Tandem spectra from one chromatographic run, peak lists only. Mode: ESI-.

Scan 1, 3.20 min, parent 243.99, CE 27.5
      mass     I(rel)
    226.94        100
    226.21         16
    225.22         12
    227.95         11
    200.05          4
    198.71          4
    201.08          2

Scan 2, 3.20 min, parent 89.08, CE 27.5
      mass     I(rel)
     88.97        100
     70.88          1

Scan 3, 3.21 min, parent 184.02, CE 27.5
      mass     I(rel)
    165.02        100
    138.99         83
     88.94         59
    166.04         17
    112.83         16
    108.98         14
    124.97         12
    141.13         12
    140.08         11
    137.11         11
    183.99         10
    154.88          6
    153.90          6
    101.17          5
    168.06          4
     68.87          4
    101.90          4
    142.95          4
    135.24          4
     93.02          4
    151.93          4
    152.99          3
    111.13          3
     97.99          2
    136.11          2
     78.94          2
     73.99          2
     84.89          2

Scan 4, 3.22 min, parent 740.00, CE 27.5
      mass     I(rel)
    628.82        100
    629.51         56
    721.92          5
    722.81          3
    627.09          2
    366.85          2

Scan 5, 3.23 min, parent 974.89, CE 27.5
      mass     I(rel)
    953.19        100
    952.51         63
    956.23         55
    957.11         45
    943.11         42
    951.74         23
    930.96         20
    938.21         19
    930.27         16
    961.05         16
    868.20         14
    863.17         13
    960.17         12
    931.64         11
    944.64         11
    954.09         11
    943.95         11
    907.44          9
    864.03          9
    957.92          8
    886.14          8
    959.41          7
    924.00          7
    915.76          6
    964.86          6
    660.67          5
    885.47          5
    772.50          5

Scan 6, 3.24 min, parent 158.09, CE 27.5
      mass     I(rel)
    158.05        100
    112.92          4
    138.97          3
    112.05          3
    114.07          1
    125.07          1
    128.84          1
    115.05          1
    110.94          1

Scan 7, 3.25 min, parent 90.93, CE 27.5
      mass     I(rel)
     90.95        100
     70.97          8
     59.03          6
     88.89          3

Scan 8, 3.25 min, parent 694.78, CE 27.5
      mass     I(rel)
    679.50        100
    675.21         22
    668.36         15
    676.25         13
    632.85         12
    681.48         11
    683.76          9
    669.57          7
    477.51          7
    677.33          7
    664.30          6
    658.49          5
    680.34          5
    650.89          5
    672.29          4
    338.80          3
    663.33          3
    634.10          3
    650.01          3
    636.13          3
    609.75          2
    598.24          2
    678.13          2

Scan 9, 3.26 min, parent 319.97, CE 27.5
      mass     I(rel)
    287.91        100
    256.02         12
    276.13         11
    274.98          5
    222.10          4
    301.20          4
    277.17          4

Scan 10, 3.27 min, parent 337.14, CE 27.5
      mass     I(rel)
    293.03        100
    294.18         10

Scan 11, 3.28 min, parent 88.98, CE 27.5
      mass     I(rel)
     88.86        100

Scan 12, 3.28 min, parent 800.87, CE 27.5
      mass     I(rel)
    690.12        100
    668.08          2

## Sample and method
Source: Rattus norvegicus
Instrument: Thermo Q Exactive Orbitrap
Study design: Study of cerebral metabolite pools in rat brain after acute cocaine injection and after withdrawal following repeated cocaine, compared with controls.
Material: brain tissue
Method: negative mode, reversed phase C18-PFP
Sample: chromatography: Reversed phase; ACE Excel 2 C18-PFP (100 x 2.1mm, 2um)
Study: Cocaine administration and withdrawal
Accession: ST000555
